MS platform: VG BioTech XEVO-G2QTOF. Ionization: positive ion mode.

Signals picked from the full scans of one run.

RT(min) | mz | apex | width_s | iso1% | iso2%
2.92 | 659.157 | 2.1e2 | 11 | - | -
2.93 | 110.021 | 2.7e2 | 7 | - | -
2.94 | 514.199 | 7.6e2 | 3 | - | -
2.94 | 183.065 | 5.1e2 | 3 | - | -
2.94 | 627.151 | 3.9e2 | 3 | - | -
2.94 | 158.003 | 3.8e2 | 8 | - | -
2.94 | 454.648 | 2.1e2 | 9 | 59 | -
2.94 | 462.189 | 1.4e2 | 6 | - | -
2.95 | 465.100 | 2.2e2 | 3 | - | -
2.95 | 202.952 | 1.8e2 | 9 | - | -
2.95 | 462.196 | 1.6e2 | 7 | - | -
2.95 | 193.071 | 1.5e2 | 5 | - | -
2.95 | 494.159 | 1.5e2 | 7 | - | -
2.95 | 219.179 | 1.3e2 | 5 | - | -
2.96 | 490.181 | 2.7e2 | 4 | - | -
2.97 | 478.175 | 3.7e2 | 10 | - | -
2.97 | 128.949 | 3.2e2 | 6 | - | -
2.97 | 111.020 | 2.6e2 | 3 | - | -
2.97 | 355.100 | 2.5e2 | 3 | - | -
2.97 | 460.161 | 2.4e2 | 6 | - | -
2.97 | 186.952 | 2.2e2 | 6 | - | -
2.97 | 438.140 | 6.7e2 | 2 | - | -
2.97 | 452.097 | 2.0e2 | 3 | - | -
2.97 | 491.189 | 1.7e2 | 2 | - | -
2.97 | 638.251 | 1.6e2 | 2 | - | -
2.98 | 235.143 | 5.1e2 | 3 | - | -
2.98 | 532.186 | 2.2e2 | 5 | - | -
2.98 | 127.075 | 1.7e2 | 13 | - | -
2.98 | 199.986 | 1.3e2 | 3 | - | -
2.99 | 139.037 | 2.7e2 | 4 | - | -
2.99 | 154.990 | 1.7e2 | 12 | - | -
2.99 | 603.228 | 1.4e2 | 5 | - | -
2.99 | 660.166 | 3.8e2 | 3 | 34 | -
2.99 | 774.231 | 2.7e2 | 2 | - | -
2.99 | 130.008 | 2.6e2 | 5 | - | -
2.99 | 112.017 | 1.7e2 | 3 | - | -
2.99 | 190.957 | 1.6e2 | 3 | - | -
2.99 | 453.640 | 1.5e2 | 1 | - | -
2.99 | 461.169 | 1.3e2 | 8 | - | -
3.00 | 707.189 | 2.6e2 | 5 | - | -
3.00 | 840.338 | 1.3e2 | 3 | - | -
3.00 | 130.968 | 3.0e2 | 4 | - | -
3.00 | 139.040 | 2.5e2 | 7 | - | -
3.00 | 171.992 | 2.4e2 | 5 | - | -
3.00 | 142.121 | 2.2e2 | 14 | - | -
3.01 | 169.978 | 2.9e2 | 6 | - | -
3.01 | 219.173 | 2.9e2 | 3 | - | -
3.01 | 493.225 | 1.6e2 | 5 | - | -
3.01 | 130.965 | 3.6e2 | 23 | - | -
3.01 | 502.254 | 2.7e2 | 5 | - | -
3.01 | 854.338 | 2.2e2 | 10 | - | -
3.01 | 339.104 | 1.8e2 | 7 | - | -
3.01 | 169.085 | 1.4e2 | 13 | - | -
3.04 | 207.098 | 2.9e2 | 6 | - | -
3.04 | 130.159 | 2.8e2 | 5 | - | -
3.04 | 840.330 | 2.1e2 | 7 | - | -
3.04 | 502.240 | 1.9e2 | 7 | - | -
3.04 | 202.951 | 1.5e2 | 10 | - | -
3.06 | 595.177 | 7.5e2 | 11 | - | -
3.06 | 583.120 | 3.3e2 | 9 | - | -
3.06 | 153.127 | 1.8e2 | 15 | - | -
3.06 | 129.055 | 1.4e2 | 12 | - | -
3.08 | 135.046 | 2.4e2 | 3 | - | -
3.08 | 111.043 | 2.3e2 | 5 | - | -
3.08 | 340.191 | 1.9e2 | 7 | - | -
3.08 | 454.018 | 1.9e2 | 4 | - | -
3.08 | 381.049 | 1.7e2 | 7 | - | -
3.10 | 179.034 | 5.8e2 | 8 | - | -
3.10 | 762.108 | 4.4e2 | 8 | - | -
3.10 | 763.127 | 2.5e2 | 4 | - | -
3.10 | 157.050 | 1.4e2 | 6 | - | -
3.11 | 498.194 | 4.3e2 | 7 | - | -
3.11 | 361.094 | 3.1e2 | 7 | - | -
3.11 | 532.184 | 2.6e2 | 8 | - | -
3.11 | 227.125 | 2.1e2 | 6 | - | -
3.11 | 510.194 | 1.4e2 | 15 | - | -
3.13 | 419.129 | 2.7e2 | 7 | - | -
3.17 | 468.211 | 5.9e2 | 4 | - | -
3.17 | 450.112 | 3.1e2 | 10 | - | -
3.17 | 322.125 | 3.1e2 | 6 | - | -
3.17 | 503.264 | 1.4e2 | 8 | - | -
3.18 | 128.949 | 2.5e2 | 12 | - | -
3.19 | 181.084 | 2.2e2 | 4 | - | -
3.19 | 113.963 | 1.5e2 | 20 | - | -
3.20 | 131.085 | 5.8e2 | 11 | - | -
3.20 | 149.095 | 4.7e2 | 7 | - | -
3.20 | 167.107 | 2.3e2 | 12 | - | -
3.20 | 540.291 | 2.0e2 | 4 | - | -
3.20 | 187.129 | 1.7e2 | 4 | - | -
3.20 | 121.064 | 1.4e2 | 15 | - | -
3.22 | 145.028 | 6.4e2 | 4 | - | -
3.22 | 1014.350 | 4.1e2 | 3 | - | -
3.22 | 434.252 | 2.1e2 | 5 | - | -
3.22 | 339.106 | 1.7e2 | 4 | - | -
3.22 | 192.109 | 1.5e2 | 8 | - | -
3.23 | 461.188 | 3.5e2 | 4 | - | -
3.23 | 426.177 | 2.6e2 | 4 | - | -
3.23 | 428.145 | 2.4e2 | 13 | - | -
3.23 | 438.146 | 2.0e2 | 9 | - | -
3.23 | 406.202 | 1.7e2 | 4 | - | -
3.24 | 407.081 | 3.8e2 | 7 | - | -
3.24 | 443.108 | 1.5e2 | 8 | - | -
3.24 | 165.092 | 1.5e2 | 6 | - | -
3.24 | 491.204 | 1.4e2 | 5 | - | -
3.24 | 148.060 | 1.3e2 | 15 | - | -
3.25 | 279.141 | 2.7e2 | 5 | - | -
3.25 | 97.029 | 2.4e2 | 5 | - | -
3.25 | 127.038 | 2.2e2 | 6 | - | -
3.25 | 145.100 | 1.8e2 | 9 | - | -
3.25 | 211.127 | 1.5e2 | 15 | - | -
3.25 | 171.989 | 1.3e2 | 5 | - | -
3.26 | 210.120 | 6.2e2 | 13 | - | -
3.26 | 457.088 | 5.4e2 | 5 | - | -
3.26 | 421.198 | 4.8e2 | 5 | - | -
3.26 | 201.163 | 2.3e2 | 9 | - | -
3.30 | 478.173 | 4.9e2 | 5 | - | -
3.30 | 145.049 | 2.6e2 | 6 | - | -
3.30 | 532.683 | 2.3e2 | 6 | - | -
3.30 | 186.054 | 2.1e2 | 8 | - | -
3.30 | 497.103 | 1.3e2 | 6 | - | -
3.31 | 374.145 | 6.5e2 | 4 | - | -
3.31 | 472.244 | 2.7e2 | 7 | - | -
3.31 | 532.188 | 2.3e2 | 12 | - | -
3.31 | 492.185 | 1.5e2 | 6 | - | -
3.31 | 206.083 | 1.3e2 | 3 | - | -
3.32 | 406.209 | 3.8e2 | 7 | - | -
3.32 | 638.261 | 3.7e2 | 6 | - | -
3.32 | 620.253 | 2.8e2 | 2 | - | -
3.32 | 207.064 | 1.7e2 | 6 | - | -
3.32 | 273.179 | 1.3e2 | 8 | - | -
3.33 | 158.001 | 5.6e2 | 7 | - | -
3.33 | 210.117 | 2.9e2 | 5 | - | -
3.33 | 409.189 | 2.2e2 | 8 | - | -
3.33 | 182.985 | 2.2e2 | 5 | - | -
3.34 | 434.242 | 6.0e2 | 5 | - | -
3.35 | 502.251 | 5.5e2 | 5 | - | -
3.35 | 707.185 | 2.7e2 | 6 | - | -
3.35 | 540.281 | 2.1e2 | 7 | - | -
3.35 | 217.163 | 1.6e2 | 10 | - | -
3.35 | 133.103 | 1.3e2 | 6 | - | -
3.36 | 175.148 | 7.5e2 | 4 | - | -
3.36 | 442.090 | 5.5e2 | 5 | - | -
3.36 | 504.270 | 4.9e2 | 4 | - | -
3.36 | 171.992 | 2.2e2 | 9 | - | -
3.36 | 411.156 | 2.0e2 | 9 | - | -
3.36 | 143.038 | 1.7e2 | 15 | - | -
3.36 | 154.988 | 1.4e2 | 14 | - | -
3.36 | 202.952 | 1.4e2 | 9 | - | -
3.38 | 197.118 | 7.5e2 | 6 | - | -
3.38 | 173.132 | 5.7e2 | 3 | - | -
3.38 | 167.108 | 4.3e2 | 5 | - | -
3.38 | 191.143 | 3.1e2 | 5 | - | -
3.38 | 488.242 | 2.3e2 | 3 | - | -
3.38 | 422.202 | 2.1e2 | 7 | - | -
3.38 | 194.048 | 1.9e2 | 6 | - | -
3.38 | 415.128 | 1.5e2 | 4 | - | -
3.38 | 207.100 | 1.4e2 | 6 | - | -
3.39 | 191.135 | 1.8e2 | 6 | - | -
3.40 | 383.103 | 6.4e2 | 5 | 14 | -
3.40 | 385.117 | 5.7e2 | 4 | - | -
3.40 | 353.095 | 5.4e2 | 5 | - | -
3.40 | 393.067 | 5.1e2 | 5 | - | -
3.40 | 608.279 | 2.7e2 | 4 | - | -
3.40 | 400.154 | 2.6e2 | 4 | - | -
3.40 | 129.054 | 1.4e2 | 5 | - | -
3.43 | 353.081 | 3.8e2 | 6 | - | -
3.43 | 435.222 | 3.1e2 | 3 | - | -
3.43 | 207.059 | 2.6e2 | 6 | - | -
3.43 | 707.192 | 2.5e2 | 6 | - | -
3.43 | 141.956 | 2.1e2 | 5 | - | -
3.43 | 468.210 | 1.9e2 | 6 | - | -
3.43 | 235.167 | 1.9e2 | 12 | - | -
3.43 | 102.011 | 1.3e2 | 4 | - | -
3.43 | 109.022 | 1.3e2 | 5 | - | -
3.44 | 207.067 | 5.3e2 | 4 | - | -
3.44 | 750.320 | 3.7e2 | 4 | - | -
3.44 | 642.290 | 2.3e2 | 5 | - | -
3.44 | 750.296 | 1.7e2 | 5 | - | -
3.44 | 622.274 | 3.1e2 | 2 | - | -
3.44 | 186.955 | 2.4e2 | 16 | - | -
3.45 | 240.158 | 4.4e2 | 8 | - | -
3.45 | 165.091 | 1.9e2 | 4 | - | -
3.45 | 181.047 | 1.7e2 | 2 | - | -
3.45 | 195.069 | 1.6e2 | 5 | - | -
3.45 | 130.965 | 3.2e2 | 14 | - | -
3.45 | 193.119 | 2.2e2 | 3 | - | -
3.45 | 998.335 | 1.6e2 | 7 | - | -
3.46 | 225.148 | 5.7e2 | 3 | - | -
3.46 | 451.162 | 4.9e2 | 3 | - | -
3.46 | 381.231 | 3.0e2 | 2 | - | -
3.46 | 212.138 | 2.2e2 | 3 | - | -
3.46 | 141.962 | 2.2e2 | 10 | - | -
3.46 | 127.074 | 1.9e2 | 11 | - | -
3.46 | 453.212 | 1.7e2 | 3 | - | -
3.46 | 193.127 | 1.6e2 | 4 | - | -
3.47 | 201.164 | 7.6e2 | 3 | - | -
3.47 | 158.003 | 6.0e2 | 6 | - | -
3.47 | 430.225 | 5.6e2 | 3 | - | -
3.47 | 163.111 | 5.1e2 | 4 | - | -
3.47 | 432.271 | 4.6e2 | 3 | - | -
